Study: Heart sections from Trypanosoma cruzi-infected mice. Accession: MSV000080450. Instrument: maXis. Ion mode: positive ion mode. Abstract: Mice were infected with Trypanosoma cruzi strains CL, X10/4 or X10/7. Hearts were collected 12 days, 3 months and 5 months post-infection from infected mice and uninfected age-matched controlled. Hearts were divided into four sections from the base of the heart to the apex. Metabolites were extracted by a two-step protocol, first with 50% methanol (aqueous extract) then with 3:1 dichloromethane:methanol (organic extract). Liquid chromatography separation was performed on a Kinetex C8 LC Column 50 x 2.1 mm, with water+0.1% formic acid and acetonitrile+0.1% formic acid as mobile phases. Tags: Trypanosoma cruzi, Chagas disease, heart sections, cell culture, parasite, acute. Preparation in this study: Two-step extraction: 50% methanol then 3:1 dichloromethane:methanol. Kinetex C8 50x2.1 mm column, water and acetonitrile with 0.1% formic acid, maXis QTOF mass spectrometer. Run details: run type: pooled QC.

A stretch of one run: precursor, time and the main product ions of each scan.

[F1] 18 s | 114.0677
90.9490  1.000, 108.9603  0.553, 114.0663  0.498,
100.9466  0.332, 105.9369  0.083

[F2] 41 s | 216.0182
84.9615  1.000, 165.0077  0.294, 174.9948  0.286,
103.0617  0.206, 119.0047  0.189, 100.9924  0.177,
183.0311  0.177, 136.9491  0.143, 120.9669  0.134,
83.0508  0.122, 193.0017  0.101, 86.0987  0.076,
102.9669  0.050

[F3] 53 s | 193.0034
84.9618  1.000, 164.9870  0.548, 126.9813  0.382,
120.9805  0.297, 116.9668  0.223, 150.9724  0.216,
107.0545  0.198, 74.9824  0.170, 90.9480  0.170,
100.9928  0.145, 99.0072  0.134, 135.0475  0.127,
91.0564  0.124, 108.9831  0.124, 132.9601  0.124,
146.9805  0.124, 117.0104  0.120, 100.9445  0.117

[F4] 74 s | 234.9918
90.9493  1.000, 108.9606  0.815, 134.9767  0.794,
116.9640  0.508, 125.9632  0.391, 151.9775  0.264,
126.9704  0.229, 84.9628  0.212, 74.9408  0.208,
164.9854  0.205, 115.9639  0.182, 150.9712  0.182,
133.9707  0.176, 152.9850  0.172, 102.9710  0.164,
100.9928  0.163, 131.9779  0.153, 118.9770  0.139

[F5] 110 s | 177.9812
91.0570  1.000, 119.0451  0.302, 118.9491  0.178,
120.9868  0.178, 90.9527  0.120, 114.9726  0.116,
146.9667  0.116, 113.0069  0.112, 131.0184  0.112,
131.0852  0.112, 107.9524  0.107, 103.9555  0.103,
161.0011  0.099, 133.9668  0.083, 131.9483  0.074,
100.9943  0.070

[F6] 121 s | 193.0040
84.9615  1.000, 90.9495  0.219, 102.9749  0.188,
146.9988  0.185, 135.0441  0.160, 193.0020  0.160,
107.0529  0.151, 134.9746  0.129, 123.0098  0.114,
161.9561  0.114, 118.0314  0.111, 118.9638  0.102,
116.9639  0.098, 120.9625  0.098, 129.9887  0.098,
138.9947  0.098, 125.0201  0.095, 101.9653  0.092

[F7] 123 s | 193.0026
84.9627  1.000, 120.9797  0.194, 90.9494  0.173,
107.0501  0.154, 119.0043  0.143, 165.0085  0.122,
82.0645  0.117, 136.0235  0.113, 136.9545  0.088,
91.0555  0.085, 135.9672  0.083, 108.9587  0.081,
135.0477  0.078, 156.9758  0.074, 102.9472  0.071,
137.9536  0.071, 144.9729  0.067, 81.0686  0.065

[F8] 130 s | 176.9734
91.0561  1.000, 119.0503  0.363, 153.0162  0.316,
90.9484  0.167, 153.9596  0.159, 84.9628  0.156,
123.0127  0.122, 106.9909  0.103, 114.9580  0.103,
118.9937  0.103, 95.0121  0.096, 130.9955  0.093,
99.0083  0.090, 112.9541  0.088, 121.0688  0.088,
125.0191  0.088, 131.9703  0.088, 103.0230  0.085

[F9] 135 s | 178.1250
91.0564  1.000, 119.0506  0.340, 178.1257  0.186,
92.0589  0.084, 90.9494  0.082, 174.9911  0.047,
120.0568  0.036, 108.9606  0.036

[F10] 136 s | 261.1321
261.1345  1.000, 141.9855  0.184, 102.9706  0.175,
253.9253  0.170, 113.9905  0.157, 142.0249  0.148,
170.9454  0.139, 183.0148  0.130, 241.0740  0.126,
191.1318  0.112, 188.9356  0.103, 95.0892  0.090,
173.0098  0.085, 210.9008  0.085, 93.9552  0.072,
208.8808  0.072, 211.1399  0.049

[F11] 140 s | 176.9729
91.0562  1.000, 119.0557  0.265, 142.9697  0.166,
97.0080  0.159, 85.9479  0.131, 90.9491  0.127,
114.9752  0.124, 151.0707  0.124, 89.9431  0.113,
158.9693  0.110, 92.0617  0.106, 117.9483  0.106,
114.9485  0.092, 164.9819  0.092, 153.0105  0.088,
149.1072  0.074, 135.0159  0.064, 154.0192  0.042

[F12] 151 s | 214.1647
129.0502  1.000, 113.0222  0.354, 79.0225  0.340,
131.0313  0.235, 145.0411  0.172, 77.0109  0.165,
140.9506  0.161, 118.0338  0.154, 102.9497  0.140,
97.0312  0.126, 198.1122  0.123, 146.0432  0.116,
186.9391  0.109, 97.1010  0.091, 197.1113  0.091,
111.0397  0.088, 192.1379  0.060

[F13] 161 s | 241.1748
129.0489  1.000, 241.1730  0.359, 113.0224  0.356,
145.0432  0.238, 131.0268  0.186, 223.1593  0.151,
127.0346  0.131, 133.0114  0.119, 132.0986  0.099,
116.9725  0.094, 115.0335  0.087, 114.0234  0.084,
119.0296  0.082, 199.1364  0.082, 207.1331  0.082,
130.0457  0.079, 218.8611  0.077, 225.9303  0.067

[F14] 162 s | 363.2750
171.0151  1.000, 155.0210  0.718, 153.0069  0.384,
137.0120  0.279, 156.9997  0.180, 140.0258  0.146,
172.0172  0.146, 173.0167  0.130, 218.8950  0.125,
255.0877  0.120, 164.0182  0.107, 191.0008  0.107,
75.0301  0.104, 203.9432  0.102, 163.9633  0.097,
188.1143  0.097, 93.0407  0.089, 121.9709  0.089

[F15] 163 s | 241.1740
129.0485  1.000, 95.0152  0.344, 131.0264  0.197,
111.0412  0.187, 146.9042  0.147, 145.0418  0.141,
113.0248  0.137, 222.0336  0.124, 132.1026  0.120,
198.9992  0.117, 77.0071  0.110, 241.1761  0.107,
223.1571  0.100, 116.0651  0.094, 147.0245  0.094,
195.9341  0.094, 207.1298  0.084, 238.9220  0.080

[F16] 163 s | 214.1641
79.0231  1.000, 77.0082  0.336, 80.0209  0.141,
99.0668  0.125, 97.0336  0.119, 167.9576  0.116,
181.8792  0.116, 93.0457  0.110, 111.0475  0.107,
174.9019  0.107, 103.0581  0.104, 114.0253  0.101,
115.0579  0.095, 78.0446  0.092, 95.0180  0.092,
102.0356  0.092, 108.9134  0.089, 168.9898  0.089

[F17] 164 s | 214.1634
79.0234  1.000, 93.0389  0.244, 97.0328  0.240,
77.0092  0.149, 117.0743  0.144, 192.0504  0.117,
81.0211  0.104, 105.0756  0.100, 95.0169  0.091,
167.9546  0.087, 81.0720  0.085, 90.9033  0.081,
173.1408  0.079, 153.0999  0.076, 77.0438  0.070,
84.9621  0.066, 87.0276  0.066, 132.0935  0.066

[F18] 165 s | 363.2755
171.0126  1.000, 155.0229  0.568, 251.1495  0.556,
156.9982  0.387, 153.0089  0.354, 93.0390  0.247,
247.9819  0.222, 363.2727  0.177, 174.9951  0.156,
79.0261  0.148, 156.0215  0.148, 132.9631  0.144,
167.0224  0.144, 137.0098  0.140, 121.0131  0.136,
172.0126  0.123, 252.1504  0.123, 75.0293  0.119

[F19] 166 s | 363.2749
171.0158  1.000, 155.0191  0.292, 156.9994  0.215,
153.0048  0.213, 137.0142  0.119, 251.1495  0.104,
75.0267  0.102, 308.8822  0.094, 301.8314  0.091,
183.0111  0.085, 105.0724  0.081, 139.0249  0.081,
172.0141  0.081, 189.0231  0.074, 88.0780  0.070,
218.1154  0.070, 133.0068  0.067, 162.9918  0.065

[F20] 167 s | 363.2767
171.0139  1.000, 155.0210  0.363, 153.0021  0.337,
172.0148  0.275, 137.0079  0.170, 156.0211  0.105,
268.1271  0.090, 133.9848  0.086, 325.9059  0.086,
261.8580  0.082, 95.0496  0.075, 132.9104  0.075,
139.0131  0.073, 220.0926  0.073, 166.9411  0.071,
187.0064  0.071, 305.9007  0.071, 120.9957  0.067

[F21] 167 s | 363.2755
171.0150  1.000, 155.0205  0.375, 137.0086  0.236,
172.0191  0.214, 93.0389  0.164, 212.9530  0.135,
153.0035  0.128, 156.9989  0.125, 173.0010  0.106,
251.1528  0.097, 122.0148  0.091, 175.0100  0.091,
121.0183  0.060, 93.0745  0.059, 229.9322  0.051,
184.9568  0.050, 222.9797  0.048, 135.1167  0.043

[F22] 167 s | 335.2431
171.0123  1.000, 155.0215  0.421, 183.9416  0.177,
186.9524  0.159, 313.1994  0.159, 256.0471  0.155,
75.0287  0.136, 139.0261  0.129, 202.9751  0.129,
269.9103  0.129, 123.0841  0.125, 199.8784  0.125,
232.1673  0.122, 206.0380  0.114, 152.9285  0.111,
167.9492  0.107, 235.9012  0.107, 92.0044  0.103

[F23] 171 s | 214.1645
79.0231  1.000, 135.0849  0.204, 97.0336  0.156,
133.9069  0.134, 150.9437  0.134, 109.0304  0.132,
214.1666  0.124, 78.0468  0.118, 95.0199  0.118,
173.1354  0.113, 132.0759  0.108, 77.0442  0.089,
75.0275  0.086, 129.0718  0.086, 191.1437  0.083,
97.0489  0.081, 171.9346  0.081, 172.9863  0.078

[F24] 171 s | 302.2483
204.1761  1.000, 119.0750  0.330, 131.0732  0.193,
159.9750  0.144, 132.0789  0.141, 137.9579  0.131,
302.2509  0.128, 152.9944  0.125, 167.0598  0.125,
202.8905  0.122, 212.9572  0.116, 166.9984  0.110,
93.0736  0.107, 242.9072  0.107, 116.9752  0.104,
159.0395  0.101, 262.8964  0.101, 187.0012  0.098

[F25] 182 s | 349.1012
184.9580  1.000, 202.9722  0.489, 156.0166  0.235,
157.0138  0.222, 173.0123  0.193, 195.9358  0.164,
212.9511  0.164, 170.9413  0.161, 200.9715  0.141,
220.0216  0.135, 253.9756  0.135, 95.0217  0.129,
183.9732  0.129, 185.9451  0.129, 194.9366  0.122,
201.9759  0.109, 86.0975  0.106, 114.9759  0.106

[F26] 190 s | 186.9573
118.9721  1.000, 107.9514  0.367, 131.9753  0.318,
136.9553  0.318, 119.9708  0.232, 113.9668  0.215,
118.9422  0.201, 90.9503  0.158, 132.9631  0.146,
154.9642  0.135, 97.9734  0.123, 181.9535  0.123,
88.0763  0.115, 105.9556  0.109, 116.9544  0.095,
113.9858  0.092, 125.9675  0.092, 136.9953  0.092

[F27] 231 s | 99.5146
97.0116  1.000, 92.9493  0.345, 88.0074  0.338,
90.9458  0.281, 96.0117  0.281, 92.9303  0.273

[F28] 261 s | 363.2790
171.0150  1.000, 155.0223  0.367, 137.0093  0.281,
104.9834  0.183, 172.0141  0.183, 81.0203  0.169,
251.1419  0.166, 153.0078  0.144, 75.0252  0.133,
136.9762  0.130, 173.0018  0.122, 251.1040  0.122,
154.0028  0.119, 157.9931  0.119, 139.0184  0.112,
133.9745  0.104, 156.9979  0.104, 227.9774  0.101

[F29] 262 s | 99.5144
97.0112  1.000, 92.9496  0.324, 88.0041  0.267,
88.1053  0.168, 97.0392  0.130, 98.0002  0.122

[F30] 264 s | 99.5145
97.0118  1.000, 88.0072  0.492, 98.0113  0.444,
74.9409  0.405, 89.0059  0.230, 92.9507  0.198
